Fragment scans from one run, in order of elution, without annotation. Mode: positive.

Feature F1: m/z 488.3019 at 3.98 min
112.047[35], 171.067[29], 171.117[29], 259.745[32], 301.867[31], 303.132[35], 315.866[29], 320.891[30], 350.869[36], 354.814[43], 357.904[30], 365.325[31], 414.900[36], 428.853[48], 429.852[31], 446.867[34], 450.232[30], 488.301[100]

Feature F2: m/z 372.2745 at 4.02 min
115.060[41], 118.976[42], 119.095[47], 180.937[56], 190.087[43], 195.000[57], 214.918[41], 247.046[43], 263.121[45], 301.131[52], 321.903[60], 322.878[48], 352.315[53], 354.898[47], 355.870[42], 356.877[53], 358.298[47], 372.270[100]

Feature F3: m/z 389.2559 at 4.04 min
122.061[86], 123.116[92], 206.911[95], 223.071[71], 224.913[81], 226.928[79], 231.003[98], 232.975[68], 239.930[73], 264.219[70], 299.897[100], 320.880[92], 321.029[73], 322.900[87], 338.908[71], 350.860[71], 359.882[89], 368.849[90]

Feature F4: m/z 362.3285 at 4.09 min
132.105[50], 170.940[30], 199.166[33], 212.920[27], 230.946[26], 253.082[38], 255.168[33], 267.069[31], 272.919[27], 285.148[25], 288.922[29], 297.906[31], 300.283[100], 300.993[27], 303.095[47], 303.362[35], 315.233[39], 349.183[25]

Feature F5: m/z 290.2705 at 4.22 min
78.014[41], 102.085[33], 142.117[41], 170.054[37], 171.926[38], 183.105[30], 185.208[38], 195.066[32], 205.056[37], 214.924[31], 221.928[31], 228.231[100], 229.241[40], 240.913[38], 241.782[37], 242.246[56], 257.055[32], 288.297[37]

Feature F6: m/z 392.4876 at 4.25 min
113.098[18], 194.908[16], 201.895[18], 230.017[64], 230.049[14], 231.015[100], 232.013[58], 269.058[17], 278.885[16], 312.934[17], 321.939[21], 323.940[31], 325.936[28], 339.014[16], 364.860[16], 374.755[15], 374.924[18], 387.948[18]

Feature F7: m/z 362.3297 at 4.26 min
102.093[39], 105.072[42], 152.073[57], 163.039[38], 165.126[40], 218.896[39], 225.155[44], 232.860[43], 236.896[42], 249.007[40], 256.265[82], 264.724[52], 281.886[43], 290.923[56], 297.943[38], 300.287[100], 301.295[39], 331.375[44]

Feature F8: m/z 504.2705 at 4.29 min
121.099[73], 129.102[79], 240.201[62], 253.170[60], 258.832[100], 296.250[70], 314.206[75], 340.202[81], 350.872[70], 355.214[75], 380.852[68], 410.842[62], 416.355[60], 430.991[67], 442.825[71], 444.842[97], 449.388[83], 486.271[70]

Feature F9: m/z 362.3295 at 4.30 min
46.911[20], 102.090[34], 108.103[20], 122.075[21], 132.103[27], 173.956[24], 204.074[21], 232.071[18], 238.287[25], 256.266[60], 260.916[27], 269.923[22], 274.834[20], 282.273[24], 286.237[20], 300.288[100], 329.357[19], 362.326[26]

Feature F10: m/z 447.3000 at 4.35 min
105.054[84], 107.086[70], 114.098[76], 224.126[76], 228.143[76], 231.154[100], 244.906[84], 271.927[66], 288.925[63], 309.737[61], 330.408[65], 337.252[72], 338.267[77], 341.972[76], 350.924[69], 352.348[61], 382.880[63], 398.864[84]

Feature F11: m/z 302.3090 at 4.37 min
94.079[34], 106.088[66], 107.089[39], 128.111[45], 162.821[36], 169.103[39], 184.062[34], 197.997[30], 216.024[40], 216.934[40], 222.135[39], 226.107[31], 236.990[34], 251.073[42], 256.208[40], 269.922[39], 284.294[38], 302.307[100]

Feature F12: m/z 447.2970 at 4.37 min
99.078[12], 133.093[10], 154.061[10], 193.096[11], 225.008[12], 227.140[11], 238.121[12], 250.138[11], 274.185[11], 277.114[12], 298.912[12], 309.912[13], 317.206[10], 354.906[11], 358.844[13], 371.926[12], 414.842[15], 447.292[100]

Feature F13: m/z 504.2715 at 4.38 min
101.024[70], 158.084[73], 184.075[94], 221.073[70], 263.179[76], 265.050[79], 321.888[65], 341.865[95], 342.818[81], 348.899[76], 350.871[100], 357.090[65], 383.180[67], 385.445[84], 407.381[67], 478.264[68], 481.990[81], 492.275[65]

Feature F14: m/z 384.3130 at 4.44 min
163.965[19], 181.065[22], 185.899[26], 200.144[19], 210.105[20], 215.020[17], 218.031[19], 225.958[19], 243.961[25], 247.150[17], 260.909[18], 273.859[20], 288.935[23], 296.263[17], 300.213[25], 318.892[27], 325.872[18], 384.307[100]

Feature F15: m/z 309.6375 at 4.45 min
159.121[53], 189.041[46], 215.227[50], 242.924[65], 247.090[52], 248.946[47], 252.916[57], 254.215[45], 255.921[55], 256.055[50], 263.908[52], 265.864[43], 266.958[57], 274.923[44], 276.906[100], 292.899[42], 294.914[76], 308.101[44]

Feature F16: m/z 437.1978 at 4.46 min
94.066[20], 129.102[21], 133.066[19], 133.098[21], 216.118[22], 248.913[20], 252.083[19], 286.920[23], 300.903[27], 311.883[25], 327.149[21], 352.875[22], 357.888[28], 368.872[19], 369.900[19], 372.825[20], 421.195[21], 437.194[100]

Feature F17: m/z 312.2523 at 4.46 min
117.068[49], 129.072[57], 182.186[47], 194.098[59], 199.152[54], 203.909[59], 208.919[63], 229.982[65], 251.938[57], 253.006[49], 258.899[48], 260.887[53], 262.009[49], 281.889[48], 294.916[100], 296.866[51], 296.914[54], 306.936[51]

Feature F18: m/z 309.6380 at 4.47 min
130.091[51], 156.058[47], 164.072[64], 172.966[49], 174.129[58], 187.146[52], 198.986[50], 223.076[44], 227.054[69], 229.090[54], 253.139[60], 258.898[58], 260.909[49], 271.157[49], 272.879[60], 273.037[52], 276.914[47], 294.915[100]

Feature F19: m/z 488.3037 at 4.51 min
163.115[4], 268.227[5], 271.960[4], 312.843[6], 344.995[4], 391.211[4], 394.835[4], 406.043[4], 409.094[4], 413.267[10], 428.856[10], 442.693[4], 449.882[4], 464.014[4], 470.196[4], 470.282[8], 486.749[4], 488.298[100]

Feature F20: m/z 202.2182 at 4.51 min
97.985[34], 101.948[34], 120.954[72], 122.948[86], 128.044[38], 128.062[41], 134.940[50], 140.956[100], 154.042[40], 158.955[39], 158.971[74], 164.983[51], 168.966[40], 170.958[34], 174.983[42], 176.979[66], 193.946[42], 194.985[36]

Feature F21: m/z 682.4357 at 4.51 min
120.077[15], 178.046[13], 186.119[12], 228.068[18], 340.074[15], 437.190[100], 437.506[14], 438.195[37], 497.808[16], 527.783[14], 560.776[14], 566.780[15], 574.766[17], 581.792[14], 583.271[18], 589.238[13], 648.289[15], 679.430[14]

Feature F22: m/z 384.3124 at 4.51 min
91.056[27], 126.087[24], 129.072[28], 163.072[26], 165.126[25], 202.214[46], 230.928[25], 267.014[23], 267.118[29], 269.868[26], 269.927[30], 297.875[28], 299.904[25], 317.075[25], 319.019[25], 334.867[26], 362.248[24], 384.308[100]

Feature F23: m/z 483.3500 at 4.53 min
184.065[24], 189.042[30], 193.083[24], 205.118[27], 230.151[27], 265.161[24], 304.915[24], 314.845[25], 319.242[44], 323.221[26], 337.264[47], 342.219[24], 360.996[24], 361.400[30], 412.277[50], 412.328[24], 413.290[100], 466.318[26]

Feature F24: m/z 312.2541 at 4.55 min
107.094[44], 171.085[41], 182.189[41], 201.082[37], 220.934[50], 222.912[50], 235.902[54], 247.907[37], 258.897[55], 259.892[38], 261.163[45], 261.909[38], 267.921[41], 276.905[100], 292.000[40], 294.924[89], 295.919[41], 306.905[46]

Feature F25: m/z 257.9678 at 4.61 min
105.080[45], 131.000[44], 132.951[44], 136.042[41], 147.116[56], 168.971[48], 181.122[43], 189.928[51], 195.965[47], 207.985[55], 212.234[49], 216.990[46], 234.941[53], 242.206[43], 252.947[45], 252.970[50], 254.955[53], 256.257[100]

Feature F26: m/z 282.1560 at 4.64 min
100.119[92], 126.979[52], 135.991[57], 145.099[63], 151.008[48], 157.924[67], 181.108[63], 199.180[54], 216.946[59], 224.886[51], 225.158[52], 236.908[49], 244.953[57], 251.114[56], 253.069[52], 254.127[61], 260.954[51], 273.135[100]

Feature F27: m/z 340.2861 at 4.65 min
105.072[25], 135.007[20], 162.096[24], 164.909[19], 180.031[25], 183.175[22], 183.906[25], 233.893[27], 239.936[23], 240.232[19], 251.114[19], 254.143[27], 254.911[20], 263.896[29], 274.894[23], 276.886[28], 316.920[25], 340.284[100]

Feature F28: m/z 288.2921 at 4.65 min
71.048[49], 87.908[46], 102.097[49], 106.082[46], 118.091[59], 131.003[47], 184.211[55], 185.904[56], 189.066[46], 224.994[43], 234.962[48], 242.244[61], 244.928[43], 246.946[47], 260.919[55], 264.918[58], 272.909[44], 288.294[100]

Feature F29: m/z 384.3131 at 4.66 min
107.090[69], 225.764[84], 233.145[71], 248.120[79], 273.073[67], 290.130[100], 290.927[61], 293.024[64], 313.199[61], 323.225[77], 328.878[91], 329.874[79], 335.949[61], 341.204[74], 346.364[67], 349.878[76], 359.063[63], 359.256[73]

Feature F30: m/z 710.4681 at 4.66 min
133.981[17], 135.116[18], 225.146[17], 296.252[19], 412.295[17], 437.192[100], 438.197[62], 438.251[20], 440.482[18], 492.184[27], 523.856[27], 525.501[32], 530.154[16], 577.965[17], 628.734[19], 642.796[21], 646.306[20], 661.150[17]

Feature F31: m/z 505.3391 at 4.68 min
141.064[8], 149.094[8], 187.110[8], 207.980[8], 229.076[8], 253.129[10], 289.883[10], 293.061[11], 296.253[8], 332.165[11], 362.066[9], 387.843[10], 404.881[9], 418.001[15], 422.090[8], 430.335[8], 450.992[11], 505.333[100]

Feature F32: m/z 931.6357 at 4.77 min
254.777[34], 412.286[37], 430.294[46], 431.309[23], 448.311[51], 449.309[44], 466.312[100], 467.320[22], 488.293[30], 506.987[29], 511.277[22], 782.266[25], 803.880[25], 809.303[24], 844.117[25], 875.092[31], 876.010[28], 911.375[26]

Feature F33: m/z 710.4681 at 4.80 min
158.075[12], 185.078[12], 204.091[10], 296.277[11], 297.259[13], 307.292[12], 324.288[11], 340.881[12], 394.140[10], 394.938[11], 437.192[100], 438.195[28], 439.206[15], 455.222[10], 509.076[11], 562.728[10], 663.197[11], 664.740[11]

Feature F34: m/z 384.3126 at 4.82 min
175.012[13], 196.213[14], 201.074[15], 249.205[15], 271.033[14], 272.784[15], 276.132[13], 292.088[12], 295.191[15], 295.880[15], 300.134[14], 308.084[13], 309.898[11], 309.961[13], 310.873[11], 336.908[12], 343.058[14], 384.308[100]

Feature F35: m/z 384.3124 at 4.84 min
99.091[13], 177.132[14], 194.071[11], 199.984[10], 222.886[15], 232.129[10], 237.102[12], 258.122[10], 285.107[11], 294.923[12], 299.900[10], 300.289[10], 310.235[11], 315.155[13], 322.399[14], 332.223[12], 359.874[11], 384.308[100]

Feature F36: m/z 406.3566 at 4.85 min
177.060[42], 209.137[49], 214.024[46], 215.773[61], 232.939[50], 237.223[42], 254.127[54], 279.224[43], 281.295[48], 297.258[47], 300.287[100], 313.878[50], 330.890[54], 344.312[61], 346.318[50], 385.825[42], 388.090[47], 406.353[87]

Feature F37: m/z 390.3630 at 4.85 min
132.104[28], 134.068[29], 146.113[45], 153.125[28], 170.012[40], 174.978[28], 197.091[31], 272.114[29], 284.290[61], 300.883[35], 304.912[28], 328.321[100], 328.358[29], 329.326[40], 330.387[29], 340.195[32], 359.376[30], 376.872[33]

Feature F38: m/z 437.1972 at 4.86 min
108.097[12], 117.068[12], 179.104[14], 196.213[12], 197.094[13], 209.123[14], 224.064[14], 240.099[11], 290.896[12], 294.210[14], 313.195[12], 314.858[11], 319.083[11], 358.092[14], 377.757[15], 410.294[13], 435.296[13], 437.192[100]

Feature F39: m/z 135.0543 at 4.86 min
81.056[52], 106.065[56], 110.097[47], 119.013[31], 121.083[100], 122.105[54]

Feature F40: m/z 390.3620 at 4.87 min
106.084[18], 133.087[25], 149.021[19], 168.029[22], 193.086[19], 207.117[20], 211.037[20], 231.094[22], 235.099[23], 238.251[19], 275.881[21], 279.091[19], 294.100[20], 328.321[100], 329.325[42], 334.187[20], 346.893[26], 375.857[22]

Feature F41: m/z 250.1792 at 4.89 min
107.087[25], 108.088[24], 130.048[24], 137.984[22], 153.066[22], 157.036[23], 163.995[22], 174.983[32], 190.049[23], 194.928[28], 196.054[21], 196.079[22], 198.930[100], 205.075[21], 208.927[26], 208.964[24], 216.933[45], 234.949[39]

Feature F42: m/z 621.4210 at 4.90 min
59.091[47], 123.114[47], 197.097[52], 324.291[46], 371.202[36], 421.305[55], 427.335[37], 437.194[100], 452.776[32], 467.422[39], 486.538[37], 508.806[41], 510.265[32], 535.791[39], 558.785[34], 581.878[42], 593.314[48], 621.414[81]

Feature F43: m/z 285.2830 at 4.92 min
94.994[36], 102.087[56], 106.047[58], 106.085[100], 116.070[44], 119.080[45], 120.105[36], 130.159[38], 133.029[37], 178.043[38], 200.234[46], 219.915[44], 226.253[45], 230.242[54], 251.117[39], 254.996[48], 261.125[44], 268.299[41]

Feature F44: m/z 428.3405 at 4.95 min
123.083[62], 125.053[52], 135.077[100], 144.097[49], 145.070[47], 176.032[47], 186.118[49], 186.140[67], 192.105[47], 215.145[52], 231.039[60], 271.154[50], 300.855[51], 314.855[49], 318.848[56], 320.890[68], 325.295[48], 342.822[50]

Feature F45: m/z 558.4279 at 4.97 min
111.078[92], 115.033[100], 115.073[67], 117.095[72], 133.100[74], 255.250[67], 351.106[66], 367.303[74], 370.332[71], 381.873[74], 390.778[71], 394.333[71], 401.438[69], 418.928[67], 442.156[79], 457.226[72], 498.779[79], 555.433[69]

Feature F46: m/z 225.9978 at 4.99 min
104.958[23], 107.090[21], 113.013[27], 123.081[20], 123.967[23], 128.121[27], 134.101[19], 136.031[19], 138.028[18], 138.961[35], 141.968[19], 156.970[40], 156.989[24], 166.930[29], 174.983[100], 176.891[19], 176.982[22], 184.968[47]

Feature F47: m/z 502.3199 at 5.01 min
146.097[22], 159.026[23], 194.187[18], 205.127[18], 223.909[20], 291.925[23], 296.254[19], 322.870[23], 330.380[25], 365.085[18], 366.843[27], 390.131[18], 401.419[17], 437.184[19], 439.827[21], 465.391[18], 481.952[19], 502.312[100]

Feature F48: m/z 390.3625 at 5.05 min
76.997[11], 135.084[12], 147.125[12], 184.054[13], 195.055[14], 209.952[13], 230.070[13], 258.067[13], 270.280[12], 271.137[13], 284.291[39], 285.317[13], 287.133[12], 288.094[12], 313.209[13], 328.319[100], 349.387[12], 354.901[14]

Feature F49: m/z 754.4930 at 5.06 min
57.925[8], 140.071[9], 221.108[8], 284.698[9], 310.301[8], 339.765[9], 340.280[100], 341.286[12], 365.294[8], 391.294[8], 392.298[16], 431.908[9], 437.191[47], 437.256[8], 625.750[10], 671.216[8], 693.023[8], 732.677[9]

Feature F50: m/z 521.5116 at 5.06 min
276.175[26], 296.256[100], 297.259[56], 318.674[43], 321.190[26], 337.007[28], 340.278[46], 410.310[27], 424.512[35], 441.133[27], 450.928[26], 451.497[56], 460.866[33], 461.007[42], 465.163[32], 472.804[30], 507.508[30], 507.997[32]

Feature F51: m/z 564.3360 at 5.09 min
58.939[19], 104.105[53], 184.072[100], 188.094[18], 220.935[14], 248.091[20], 289.209[14], 291.157[20], 293.166[15], 293.248[16], 296.255[61], 311.241[15], 338.685[16], 427.874[15], 464.798[14], 526.291[17], 561.362[29], 562.350[25]

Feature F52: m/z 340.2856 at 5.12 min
95.086[20], 99.116[16], 124.999[23], 129.072[20], 142.079[16], 163.113[20], 183.175[30], 209.129[18], 240.155[21], 240.191[19], 240.233[100], 242.153[19], 260.931[16], 261.999[21], 271.045[23], 295.182[17], 299.910[18], 310.911[27]

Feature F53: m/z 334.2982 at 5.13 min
118.084[20], 118.891[23], 138.094[19], 146.104[22], 152.000[23], 162.108[24], 210.220[24], 214.912[19], 229.223[23], 242.249[100], 243.250[31], 282.891[21], 286.271[48], 294.908[19], 294.930[21], 313.924[20], 317.298[20], 334.296[30]

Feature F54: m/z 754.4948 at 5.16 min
133.103[6], 177.033[9], 179.143[5], 290.156[5], 308.089[10], 340.280[100], 341.053[4], 341.287[15], 342.284[8], 358.901[4], 411.317[4], 427.318[5], 437.186[9], 439.200[4], 545.702[5], 665.687[4], 734.394[5], 751.503[5]

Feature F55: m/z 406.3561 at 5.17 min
132.100[10], 133.096[10], 146.118[14], 148.090[11], 157.036[11], 240.264[11], 256.258[16], 259.094[12], 295.764[12], 300.289[100], 301.292[22], 301.343[11], 302.900[13], 322.860[11], 340.282[12], 344.316[90], 354.888[12], 406.354[86]

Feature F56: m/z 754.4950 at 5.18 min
147.094[19], 167.110[17], 299.151[14], 307.201[13], 308.112[17], 311.174[14], 340.229[16], 340.280[100], 340.319[25], 341.284[41], 409.312[23], 412.961[17], 429.377[14], 437.196[56], 438.202[25], 469.160[14], 565.264[17], 630.316[17]

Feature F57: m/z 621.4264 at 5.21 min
104.104[7], 241.034[8], 315.092[6], 317.033[7], 330.282[7], 367.140[7], 408.149[9], 414.163[8], 437.184[14], 446.845[6], 467.168[8], 493.097[7], 494.790[9], 512.218[8], 551.111[7], 586.301[7], 618.230[6], 621.419[100]

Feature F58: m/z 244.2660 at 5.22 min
62.013[48], 93.012[47], 97.991[46], 105.916[56], 107.088[53], 109.098[47], 110.973[46], 135.081[52], 136.928[54], 147.986[48], 151.050[57], 156.971[100], 191.935[46], 202.944[52], 213.041[67], 214.909[56], 222.937[81], 230.942[67]

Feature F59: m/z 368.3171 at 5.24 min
79.081[83], 106.086[81], 115.046[76], 121.099[71], 149.132[78], 156.834[71], 186.926[90], 193.946[92], 200.034[100], 211.934[98], 226.985[78], 230.949[76], 238.064[83], 258.272[80], 279.879[80], 312.896[86], 329.896[75], 346.120[75]

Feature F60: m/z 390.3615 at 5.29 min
45.958[7], 105.068[6], 132.103[10], 132.984[7], 146.071[6], 146.116[7], 169.049[7], 194.137[7], 224.031[7], 239.262[7], 267.290[13], 276.975[7], 284.291[41], 285.298[17], 328.321[100], 329.323[25], 330.323[7], 390.356[61]

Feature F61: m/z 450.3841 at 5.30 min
51.984[27], 82.880[32], 91.061[34], 173.131[28], 234.173[29], 243.193[37], 251.155[29], 273.106[27], 300.291[100], 321.279[31], 338.743[37], 339.163[31], 354.963[27], 361.396[29], 370.355[27], 391.215[28], 391.868[35], 450.385[49]

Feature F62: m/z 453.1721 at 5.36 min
49.072[86], 100.047[57], 165.062[69], 192.183[67], 253.069[100], 257.282[67], 273.142[66], 278.288[61], 303.843[76], 321.115[64], 327.822[69], 337.131[59], 357.892[57], 372.779[60], 387.135[83], 396.897[77], 404.873[70], 437.302[61]

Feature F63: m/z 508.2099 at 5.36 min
104.104[22], 125.902[23], 159.132[25], 173.099[38], 193.066[23], 195.153[23], 236.988[26], 278.037[29], 284.034[26], 296.045[29], 318.032[100], 319.044[23], 323.189[22], 324.286[41], 332.052[22], 336.040[64], 454.182[26], 490.191[60]

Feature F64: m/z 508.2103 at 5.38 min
112.055[22], 133.110[24], 137.093[22], 228.233[22], 278.025[24], 280.908[23], 285.158[23], 296.956[23], 313.167[37], 318.029[54], 336.055[40], 336.905[22], 371.171[22], 388.894[23], 421.183[28], 478.234[26], 491.191[23], 508.204[100]

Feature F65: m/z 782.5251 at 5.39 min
184.067[15], 288.297[13], 367.365[18], 368.312[100], 369.313[56], 370.319[27], 437.192[58], 438.197[13], 444.217[16], 464.323[15], 475.255[19], 508.224[14], 588.837[15], 593.349[14], 606.908[14], 633.771[15], 671.856[19], 696.672[14]

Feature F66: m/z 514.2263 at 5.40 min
104.915[71], 107.057[78], 114.054[76], 176.117[95], 232.135[86], 240.001[71], 241.145[95], 258.125[76], 281.248[72], 334.209[95], 344.076[86], 368.738[79], 389.047[71], 415.240[81], 422.825[71], 425.106[100], 471.197[81], 511.291[74]

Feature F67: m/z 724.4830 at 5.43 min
120.081[8], 209.154[6], 270.129[6], 279.118[6], 280.175[6], 293.064[8], 307.205[6], 321.036[6], 393.907[6], 426.210[9], 437.193[100], 438.195[34], 439.191[12], 506.494[6], 514.999[8], 537.146[7], 635.395[6], 635.871[7]

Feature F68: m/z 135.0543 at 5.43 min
105.670[100], 116.933[84]

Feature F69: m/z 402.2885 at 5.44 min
107.082[29], 121.068[31], 136.925[32], 152.147[38], 154.173[29], 158.124[35], 163.115[30], 171.106[32], 174.076[46], 186.183[35], 202.005[32], 217.166[28], 230.138[100], 242.990[35], 261.067[29], 264.834[34], 286.199[47], 342.266[46]

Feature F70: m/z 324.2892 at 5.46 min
103.047[57], 105.066[41], 109.104[37], 128.984[35], 131.087[58], 135.074[100], 137.058[52], 140.984[41], 141.071[36], 158.007[36], 158.097[40], 165.021[48], 181.068[37], 223.062[61], 263.189[44], 265.216[43], 299.900[48], 307.215[37]

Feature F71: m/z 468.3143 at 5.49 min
104.108[12], 145.100[10], 184.071[100], 185.073[13], 185.986[9], 186.135[9], 191.095[10], 199.101[10], 207.069[8], 207.833[8], 233.118[9], 238.257[9], 276.059[9], 285.240[11], 336.091[9], 370.876[9], 375.360[10], 407.258[10]

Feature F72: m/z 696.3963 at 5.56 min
190.058[33], 191.051[39], 201.127[36], 221.051[57], 228.110[31], 408.286[31], 416.368[38], 425.297[96], 437.196[77], 438.197[44], 454.175[51], 467.324[33], 550.252[37], 579.342[47], 580.343[64], 682.378[33], 694.475[42], 696.389[100]

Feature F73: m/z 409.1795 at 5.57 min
136.082[18], 169.098[17], 191.104[19], 206.028[16], 214.912[16], 231.115[16], 239.050[24], 267.863[18], 270.277[16], 286.951[19], 306.853[21], 308.891[17], 324.295[20], 334.885[20], 340.265[19], 364.853[18], 368.964[21], 409.176[100]

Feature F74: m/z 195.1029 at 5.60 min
86.921[21], 95.052[20], 97.995[28], 116.926[18], 119.052[20], 120.924[20], 120.956[42], 121.029[100], 138.947[23], 138.965[20], 139.005[22], 148.965[30], 156.963[68], 162.968[20], 163.113[35], 169.075[17], 174.972[53], 175.149[7]

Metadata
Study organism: Bryozoan and Tunicates
Acquired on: maXis
Preparation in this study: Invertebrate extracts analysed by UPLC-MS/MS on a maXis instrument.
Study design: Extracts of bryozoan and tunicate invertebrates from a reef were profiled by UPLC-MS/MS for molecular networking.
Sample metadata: method: UPLC-MS/MS, maXis; material: invertebrate extract (bryozoan or tunicate)
Study: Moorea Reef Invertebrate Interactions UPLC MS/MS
